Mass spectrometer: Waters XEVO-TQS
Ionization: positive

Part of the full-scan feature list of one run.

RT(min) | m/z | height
3.29 | 427.952 | 2.1e7
3.33 | 362.672 | 1.0e8
3.33 | 388.255 | 7.3e7
3.33 | 388.192 | 7.3e7
3.33 | 388.444 | 7.2e7
3.33 | 388.318 | 7.1e7
3.33 | 388.066 | 6.9e7
3.33 | 387.940 | 6.8e7
3.33 | 388.507 | 6.6e7
3.33 | 387.877 | 6.0e7
3.33 | 388.570 | 5.6e7
3.33 | 387.814 | 5.3e7
3.33 | 335.387 | 2.7e7
3.33 | 362.924 | 2.5e7
3.33 | 388.885 | 2.3e7
3.36 | 388.003 | 6.1e7
3.36 | 388.633 | 4.4e7
3.36 | 335.135 | 2.9e7
3.36 | 335.198 | 2.8e7
3.36 | 335.450 | 2.6e7
3.36 | 335.072 | 2.6e7
3.36 | 335.008 | 2.5e7
3.36 | 374.140 | 2.0e7
3.36 | 389.515 | 1.9e7
3.36 | 202.102 | 1.9e7
3.39 | 90.797 | 3.5e7
3.39 | 334.945 | 2.7e7
3.39 | 90.608 | 2.7e7
3.39 | 132.207 | 2.0e7
3.43 | 218.425 | 4.1e7
3.43 | 90.671 | 3.2e7
3.43 | 218.488 | 2.4e7
3.43 | 241.427 | 2.4e7
3.43 | 241.490 | 2.1e7
3.46 | 240.419 | 1.1e8
3.46 | 239.978 | 1.1e8
3.46 | 239.915 | 1.0e8
3.46 | 239.852 | 9.9e7
3.46 | 91.049 | 5.1e7
3.46 | 91.175 | 4.7e7
3.46 | 90.860 | 3.9e7
3.46 | 91.238 | 3.8e7
3.46 | 90.734 | 3.4e7
3.46 | 91.301 | 2.9e7
3.46 | 330.345 | 2.9e7
3.46 | 330.408 | 2.7e7
3.46 | 330.093 | 2.6e7
3.46 | 330.219 | 2.3e7
3.49 | 240.293 | 1.2e8
3.49 | 240.356 | 1.2e8
3.49 | 240.167 | 1.2e8
3.49 | 240.104 | 1.2e8
3.49 | 240.230 | 1.1e8
3.49 | 240.041 | 1.1e8
3.49 | 240.482 | 1.1e8
3.49 | 239.789 | 9.4e7
3.49 | 240.545 | 8.0e7
3.49 | 239.726 | 7.6e7
3.49 | 241.238 | 3.0e7
3.49 | 241.175 | 2.9e7
3.53 | 335.261 | 3.1e7
3.56 | 305.643 | 1.3e8
3.56 | 305.706 | 9.9e7
3.56 | 305.769 | 7.5e7
3.56 | 305.832 | 6.4e7
3.56 | 306.084 | 5.3e7
3.56 | 305.895 | 5.1e7
3.56 | 305.958 | 5.1e7
3.56 | 168.069 | 3.3e7
3.56 | 168.006 | 3.1e7
3.59 | 485.732 | 1.2e8
3.59 | 459.772 | 1.1e8
3.59 | 460.529 | 5.9e7
3.59 | 460.465 | 5.8e7
3.59 | 306.273 | 5.3e7
3.59 | 460.339 | 5.2e7
3.59 | 460.654 | 5.2e7
3.59 | 459.961 | 5.1e7
3.59 | 460.024 | 4.8e7
3.59 | 485.669 | 4.5e7
3.59 | 302.933 | 4.3e7
3.59 | 457.630 | 4.0e7
3.59 | 302.807 | 3.9e7
3.59 | 303.185 | 3.7e7
3.59 | 303.122 | 3.5e7
3.59 | 303.248 | 3.3e7
3.59 | 167.880 | 2.8e7
3.63 | 487.307 | 1.3e8
3.63 | 487.559 | 1.3e8
3.63 | 487.496 | 1.3e8
3.63 | 155.527 | 1.3e8
3.63 | 487.181 | 1.3e8
3.63 | 487.622 | 1.3e8
3.63 | 487.244 | 1.3e8
3.63 | 486.992 | 1.3e8
3.63 | 487.118 | 1.3e8
3.63 | 487.055 | 1.3e8
3.63 | 486.929 | 1.3e8
3.63 | 459.709 | 1.3e8
3.63 | 138.194 | 1.1e8
3.63 | 217.983 | 9.0e7
3.63 | 218.110 | 8.8e7
3.63 | 218.047 | 8.7e7
3.63 | 217.920 | 8.6e7
3.63 | 218.173 | 8.5e7
3.63 | 218.236 | 8.5e7
3.63 | 155.464 | 8.4e7
3.63 | 217.857 | 8.3e7
3.63 | 217.794 | 8.2e7
3.63 | 217.731 | 8.0e7
3.63 | 218.299 | 7.7e7
3.63 | 217.668 | 7.2e7
3.63 | 218.362 | 6.6e7
3.63 | 217.605 | 6.5e7
3.63 | 217.542 | 5.3e7
3.63 | 348.179 | 4.8e7
3.63 | 402.370 | 4.4e7
3.63 | 402.055 | 4.3e7
3.63 | 402.244 | 4.2e7
3.63 | 402.181 | 4.2e7
3.63 | 402.118 | 4.1e7
3.63 | 402.433 | 4.0e7
3.63 | 401.992 | 4.0e7
3.63 | 402.307 | 4.0e7
3.63 | 401.866 | 3.9e7
3.63 | 402.496 | 3.8e7
3.63 | 402.559 | 3.7e7
3.63 | 401.929 | 3.5e7
3.63 | 220.189 | 3.3e7
3.63 | 220.063 | 3.3e7
3.63 | 220.000 | 3.2e7
3.63 | 259.073 | 3.2e7
3.63 | 220.126 | 3.1e7
3.63 | 401.803 | 3.1e7
3.63 | 258.884 | 3.1e7
3.63 | 374.014 | 3.1e7
3.63 | 219.874 | 3.0e7
3.63 | 347.674 | 3.0e7
3.63 | 167.943 | 3.0e7
3.63 | 345.658 | 3.0e7
3.63 | 219.937 | 3.0e7
3.63 | 258.947 | 2.9e7
3.63 | 258.695 | 2.9e7
3.63 | 258.821 | 2.9e7
3.63 | 258.758 | 2.8e7
3.63 | 168.258 | 2.8e7
3.63 | 219.811 | 2.8e7
3.66 | 214.958 | 1.3e8
3.66 | 215.211 | 1.3e8
3.66 | 214.832 | 1.3e8
3.66 | 215.021 | 1.3e8
3.66 | 214.895 | 1.3e8
3.66 | 215.274 | 1.3e8
3.66 | 215.084 | 1.3e8
3.66 | 215.147 | 1.3e8
3.66 | 137.942 | 1.2e8
3.66 | 214.769 | 1.2e8
3.66 | 138.068 | 1.2e8
3.66 | 137.879 | 1.2e8
3.66 | 214.706 | 1.2e8
3.66 | 138.005 | 1.2e8
3.66 | 138.131 | 1.1e8
3.66 | 137.816 | 1.1e8
3.66 | 215.337 | 1.1e8
3.66 | 156.409 | 1.1e8
3.66 | 214.643 | 1.1e8
3.66 | 138.258 | 1.1e8
3.66 | 137.753 | 1.1e8
3.66 | 214.580 | 9.5e7
3.66 | 137.690 | 9.4e7
3.66 | 137.627 | 9.2e7
3.66 | 138.321 | 8.8e7
3.66 | 137.564 | 8.2e7
3.66 | 326.312 | 8.2e7
3.66 | 215.400 | 8.1e7
3.66 | 326.438 | 8.1e7
3.66 | 326.501 | 7.8e7
3.66 | 326.186 | 7.8e7
3.66 | 114.118 | 7.8e7
3.66 | 326.249 | 7.7e7
3.66 | 326.375 | 7.7e7
3.66 | 114.055 | 7.2e7
3.66 | 326.564 | 7.2e7
3.66 | 114.244 | 7.1e7
3.66 | 326.123 | 7.1e7
3.66 | 326.060 | 7.1e7
3.66 | 325.997 | 7.0e7
3.66 | 113.929 | 6.9e7
3.66 | 113.803 | 6.8e7
3.66 | 113.992 | 6.8e7
3.66 | 325.934 | 6.7e7
3.66 | 113.866 | 6.5e7
3.66 | 214.517 | 6.5e7
3.66 | 137.501 | 6.4e7
3.66 | 325.871 | 6.0e7
3.66 | 156.472 | 5.9e7
3.66 | 114.307 | 5.7e7
3.66 | 326.627 | 5.7e7
3.66 | 325.808 | 5.6e7
3.66 | 138.384 | 5.6e7
3.66 | 260.900 | 5.3e7
3.66 | 260.774 | 5.1e7
3.66 | 192.144 | 4.6e7
3.66 | 192.081 | 4.1e7
3.66 | 191.892 | 4.1e7
3.66 | 192.018 | 4.1e7
3.66 | 191.766 | 4.0e7
3.66 | 191.955 | 4.0e7
3.66 | 114.370 | 3.9e7
3.66 | 192.207 | 3.9e7
3.66 | 191.829 | 3.9e7
3.66 | 261.342 | 3.9e7
3.66 | 345.721 | 3.7e7
3.66 | 191.703 | 3.4e7
3.69 | 459.835 | 7.1e7
3.69 | 113.740 | 6.1e7
3.69 | 460.402 | 5.5e7
3.69 | 460.591 | 5.1e7
3.69 | 260.648 | 4.4e7
3.69 | 260.585 | 3.9e7
3.69 | 260.522 | 3.6e7
3.69 | 208.908 | 3.3e7
3.69 | 208.845 | 3.2e7
3.69 | 208.782 | 3.1e7
3.73 | 113.677 | 6.0e7
3.73 | 113.613 | 5.0e7
3.73 | 346.540 | 4.1e7
3.73 | 113.550 | 3.9e7
3.73 | 191.640 | 3.2e7
3.76 | 245.902 | 7.1e7
3.76 | 245.713 | 7.0e7
3.76 | 246.091 | 7.0e7
3.76 | 246.217 | 6.9e7
3.76 | 246.028 | 6.8e7
3.76 | 246.154 | 6.7e7
3.76 | 245.965 | 6.7e7
3.76 | 245.650 | 6.6e7
3.76 | 245.776 | 6.4e7
3.76 | 246.280 | 6.1e7
3.76 | 246.343 | 5.1e7
3.76 | 229.201 | 3.6e7
3.76 | 229.075 | 3.3e7
3.76 | 209.034 | 3.2e7
3.76 | 229.264 | 3.1e7
3.76 | 229.012 | 3.0e7
3.76 | 275.143 | 2.8e7
3.76 | 192.333 | 2.8e7
3.79 | 487.811 | 7.8e7
3.79 | 114.181 | 7.4e7
3.79 | 245.839 | 7.2e7
3.79 | 487.874 | 7.0e7
3.79 | 488.252 | 7.0e7
3.79 | 488.126 | 6.7e7
3.79 | 488.441 | 6.5e7
3.79 | 487.937 | 6.5e7
3.79 | 488.063 | 6.4e7
3.79 | 488.000 | 6.4e7
3.79 | 488.189 | 6.3e7
3.79 | 200.652 | 3.6e7
3.83 | 263.925 | 8.5e7
3.83 | 263.862 | 8.2e7
3.83 | 263.736 | 8.0e7
3.83 | 263.673 | 7.1e7
3.83 | 263.610 | 6.8e7
3.83 | 264.366 | 6.6e7
3.83 | 387.877 | 6.0e7
3.83 | 268.274 | 5.8e7
3.83 | 261.026 | 5.7e7
3.83 | 268.337 | 5.7e7
3.83 | 268.463 | 5.5e7
3.83 | 261.152 | 5.5e7
3.83 | 260.963 | 5.5e7
3.83 | 267.959 | 5.5e7
3.83 | 261.089 | 5.5e7
3.83 | 387.814 | 5.4e7
3.83 | 268.400 | 5.4e7
3.83 | 268.526 | 5.1e7
3.83 | 260.837 | 5.1e7
3.83 | 261.215 | 5.1e7
3.83 | 260.711 | 4.9e7
3.83 | 387.751 | 4.8e7
3.83 | 261.279 | 4.7e7
3.83 | 268.589 | 3.8e7
3.83 | 192.270 | 3.6e7
3.83 | 319.192 | 3.0e7
3.86 | 362.609 | 1.3e8
3.86 | 334.693 | 1.1e8
3.86 | 362.672 | 1.0e8
3.86 | 264.114 | 8.7e7
3.86 | 263.988 | 8.7e7
3.86 | 264.051 | 8.7e7
3.86 | 264.240 | 8.7e7
3.86 | 263.799 | 8.3e7
3.86 | 264.303 | 8.0e7
3.86 | 388.255 | 7.9e7
3.86 | 305.706 | 7.8e7
3.86 | 388.066 | 7.5e7
3.86 | 388.444 | 7.5e7
3.86 | 388.003 | 7.4e7
3.86 | 387.940 | 7.0e7
3.86 | 388.570 | 6.7e7
3.86 | 334.756 | 6.6e7
3.86 | 305.769 | 6.0e7
3.86 | 268.085 | 5.7e7
3.86 | 267.833 | 5.5e7
3.86 | 334.819 | 4.8e7
3.86 | 335.387 | 3.6e7
3.86 | 334.945 | 3.4e7
3.86 | 335.450 | 3.2e7
3.86 | 335.513 | 3.2e7
3.86 | 212.248 | 3.1e7
3.86 | 241.301 | 3.0e7
3.86 | 335.072 | 3.0e7
3.86 | 319.003 | 2.9e7
3.89 | 239.789 | 1.3e8
3.89 | 239.726 | 1.1e8
3.89 | 264.177 | 9.0e7
3.89 | 388.381 | 8.6e7
3.89 | 388.318 | 8.4e7
3.89 | 388.192 | 8.4e7
3.89 | 388.129 | 7.7e7
3.89 | 388.507 | 7.2e7
3.89 | 239.663 | 6.5e7
3.89 | 241.112 | 3.8e7
3.89 | 241.049 | 3.7e7
3.89 | 240.986 | 3.5e7
3.89 | 241.175 | 3.4e7
3.89 | 241.364 | 3.4e7
3.89 | 241.238 | 3.3e7
3.89 | 240.923 | 3.2e7
3.89 | 240.860 | 3.2e7
3.89 | 241.427 | 3.1e7
3.89 | 261.405 | 2.9e7
3.93 | 359.584 | 1.0e8
3.93 | 331.543 | 6.1e7
3.93 | 268.148 | 6.1e7
3.93 | 268.211 | 6.1e7
3.93 | 334.882 | 3.9e7
3.93 | 212.122 | 3.3e7
3.93 | 212.185 | 2.8e7
3.96 | 268.022 | 6.2e7
3.96 | 267.896 | 5.9e7
3.96 | 91.238 | 5.9e7
3.96 | 90.860 | 5.6e7
3.96 | 91.175 | 5.4e7
3.96 | 91.112 | 5.4e7
3.96 | 91.049 | 5.4e7
3.96 | 90.986 | 5.3e7
3.96 | 90.923 | 5.3e7
3.96 | 90.797 | 4.9e7
3.96 | 90.734 | 4.9e7
3.96 | 267.769 | 4.8e7
3.96 | 90.671 | 4.6e7
3.96 | 91.301 | 4.3e7
3.96 | 267.706 | 4.0e7
3.96 | 330.219 | 3.5e7
3.96 | 90.608 | 3.4e7
3.96 | 330.282 | 3.2e7
3.96 | 330.156 | 3.2e7
3.96 | 330.030 | 3.1e7
3.99 | 239.978 | 1.3e8
3.99 | 239.852 | 1.3e8
3.99 | 239.915 | 1.3e8
3.99 | 240.482 | 1.3e8
3.99 | 240.545 | 1.0e8
4.03 | 373.951 | 2.9e7
4.03 | 374.329 | 2.9e7
4.03 | 374.014 | 2.8e7
4.03 | 374.266 | 2.8e7
4.03 | 373.888 | 2.8e7
4.03 | 374.392 | 2.8e7
4.03 | 330.093 | 2.8e7
4.03 | 374.455 | 2.7e7
4.09 | 346.162 | 9.5e7
4.09 | 346.099 | 8.9e7
4.09 | 346.036 | 8.7e7
4.09 | 346.225 | 8.4e7
4.09 | 345.973 | 8.3e7
4.09 | 345.910 | 8.0e7
4.09 | 345.847 | 7.9e7
4.09 | 346.288 | 7.8e7
4.09 | 345.721 | 7.6e7
4.09 | 345.784 | 7.5e7
4.09 | 346.351 | 7.5e7
4.09 | 346.414 | 7.4e7
4.09 | 345.658 | 5.8e7
4.09 | 345.595 | 4.2e7
4.09 | 374.077 | 2.9e7
4.09 | 374.140 | 2.9e7
4.09 | 374.203 | 2.7e7
4.13 | 305.832 | 5.3e7
4.13 | 306.273 | 4.7e7
4.13 | 306.147 | 4.5e7
4.13 | 306.210 | 4.5e7
4.13 | 306.336 | 4.4e7
4.13 | 305.895 | 4.3e7
4.13 | 306.399 | 4.3e7
4.13 | 306.462 | 4.2e7
4.13 | 321.145 | 3.4e7
4.13 | 306.588 | 3.0e7
